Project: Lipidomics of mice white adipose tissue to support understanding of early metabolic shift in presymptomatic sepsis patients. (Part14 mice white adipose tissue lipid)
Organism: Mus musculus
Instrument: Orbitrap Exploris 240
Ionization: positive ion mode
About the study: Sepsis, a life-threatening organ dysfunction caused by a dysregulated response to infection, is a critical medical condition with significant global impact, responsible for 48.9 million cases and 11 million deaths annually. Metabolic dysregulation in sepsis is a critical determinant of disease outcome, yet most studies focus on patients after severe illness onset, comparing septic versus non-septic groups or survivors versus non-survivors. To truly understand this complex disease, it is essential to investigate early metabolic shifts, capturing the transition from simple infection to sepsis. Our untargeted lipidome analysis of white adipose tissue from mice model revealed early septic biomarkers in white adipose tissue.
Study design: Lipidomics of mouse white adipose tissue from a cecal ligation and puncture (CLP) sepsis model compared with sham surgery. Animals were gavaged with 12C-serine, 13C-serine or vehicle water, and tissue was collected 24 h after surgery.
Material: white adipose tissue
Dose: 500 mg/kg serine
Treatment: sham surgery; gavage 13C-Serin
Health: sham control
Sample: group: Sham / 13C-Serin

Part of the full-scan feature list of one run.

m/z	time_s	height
241.215	33	1.9e6
265.196	33	1.5e6
221.170	33	3.7e6
768.536	33	3.4e6
362.759	33	2.5e6
521.335	33	2.1e6
235.185	33	1.8e6
441.332	33	1.7e6
256.850	33	1.6e6
219.712	33	1.3e6
469.363	33	1.2e6
315.204	33	8.8e5
406.785	33	8.8e5
456.793	33	8.4e5
302.196	34	4.2e6
585.374	34	2.2e6
246.206	34	1.8e6
629.401	34	1.2e6
239.248	34	9.0e5
520.332	34	8.3e5
564.359	34	7.9e5
360.238	35	2.0e6
344.228	35	1.7e6
388.254	35	1.1e6
327.201	35	1.0e6
467.348	35	1.0e6
476.306	35	9.4e5
526.361	35	5.4e6
230.175	35	5.3e6
283.175	35	4.4e6
239.149	35	3.3e6
217.106	35	1.8e6
351.243	35	1.5e6
434.780	35	1.1e6
261.131	35	1.1e6
460.254	36	5.8e6
513.353	36	4.5e6
416.228	36	2.6e6
244.227	36	2.3e6
203.086	37	7.0e6
240.080	37	4.5e6
241.094	37	2.8e6
414.336	37	2.1e6
227.449	37	1.6e6
358.259	38	2.3e6
574.286	38	2.1e6
357.214	39	3.3e6
367.269	39	2.7e6
221.074	40	2.5e6
309.227	40	1.6e6
292.263	40	1.5e6
725.467	40	1.0e6
668.452	40	1.1e6
389.253	40	8.2e5
344.207	41	4.0e6
399.070	41	1.3e6
498.804	42	3.7e6
996.601	42	1.8e6
348.201	42	1.6e6
445.970	42	1.3e6
250.178	42	1.2e6
224.128	42	8.2e5
372.238	42	8.2e5
228.196	42	2.7e6
304.175	42	2.3e6
439.101	42	2.0e6
441.099	42	9.2e5
287.149	43	1.3e6
377.192	43	9.2e5
332.207	43	9.0e5
202.123	43	7.9e5
267.001	44	6.1e6
308.027	44	1.7e6
421.317	44	1.2e6
613.350	44	1.2e6
310.026	44	8.8e5
299.062	44	8.3e5
619.283	44	4.2e6
587.312	44	2.5e6
477.380	44	1.8e6
627.385	44	1.3e6
463.364	44	1.3e6
519.319	44	1.0e6
297.106	44	8.6e5
502.316	45	5.9e6
299.121	45	5.5e6
219.095	45	4.4e6
867.372	45	3.5e6
446.254	45	3.0e6
297.133	45	2.5e6
473.265	45	2.0e6
640.393	45	1.9e6
472.290	45	1.7e6
514.297	45	1.7e6
852.402	45	1.7e6
724.966	45	1.7e6
851.398	45	1.6e6
547.279	45	1.6e6
483.249	45	1.6e6
279.123	45	1.5e6
227.449	45	1.3e6
341.089	45	1.3e6
578.374	45	9.6e5
516.332	46	3.8e6
585.338	46	1.9e6
277.107	46	1.5e6
441.208	46	1.4e6
680.292	46	1.4e6
910.491	46	1.1e6
515.300	46	1.0e6
736.354	46	3.4e6
223.064	46	3.3e6
664.324	46	2.2e6
486.266	46	1.2e6
225.043	46	8.0e5
208.072	47	2.4e6
516.295	47	1.4e6
602.333	47	1.1e6
443.206	47	9.0e5
483.646	47	8.5e5
431.206	47	8.0e5
458.289	48	1.3e6
530.311	48	1.3e6
385.201	48	1.1e6
367.104	48	8.5e5
355.070	50	1.3e6
321.204	50	1.3e6
472.307	51	1.3e6
460.197	52	7.8e5
307.032	52	7.7e5
470.290	53	4.2e6
567.364	53	2.0e6
230.248	53	1.8e6
397.201	53	1.3e6
414.227	53	1.0e6
533.285	53	8.5e5
492.308	53	5.8e6
223.064	53	5.4e6
297.082	53	1.9e6
299.062	53	1.4e6
748.542	53	1.0e6
331.217	53	9.6e5
225.043	53	8.7e5
224.062	53	8.1e5
506.267	54	5.1e6
266.150	54	4.9e6
210.087	54	4.3e6
433.178	54	4.2e6
704.516	54	1.3e6
450.204	54	1.1e6
478.236	54	1.1e6
542.324	55	2.4e6
660.489	55	1.8e6
616.463	55	1.8e6
350.173	56	1.2e6
572.437	57	1.9e6
450.298	57	2.2e6
528.411	57	2.0e6
346.295	58	4.3e6
209.190	58	2.3e6
339.193	58	2.2e6
484.384	58	2.1e6
227.201	58	1.2e6
283.227	58	9.0e5
806.583	59	7.6e5
408.251	59	2.0e6
440.358	59	1.8e6
762.557	59	1.3e6
325.235	60	5.7e6
718.531	60	1.7e6
396.332	60	1.4e6
506.324	60	1.0e6
503.114	60	8.8e5
211.206	60	7.6e5
442.295	61	2.0e6
468.308	61	1.9e6
369.206	61	8.2e5
850.542	61	2.0e6
674.505	61	1.9e6
630.479	62	2.4e6
285.161	62	7.8e5
596.335	63	8.8e5
586.453	63	2.3e6
360.311	63	1.5e6
355.284	63	1.2e6
566.322	63	1.2e6
355.245	63	8.0e5
337.235	64	3.8e6
542.426	65	2.5e6
268.263	65	9.7e5
225.043	65	6.3e6
281.051	65	6.2e6
411.094	65	5.7e6
427.068	65	4.9e6
224.062	65	4.7e6
225.060	65	3.6e6
355.070	65	3.6e6
202.078	65	3.0e6
227.022	65	2.0e6
248.059	65	1.6e6
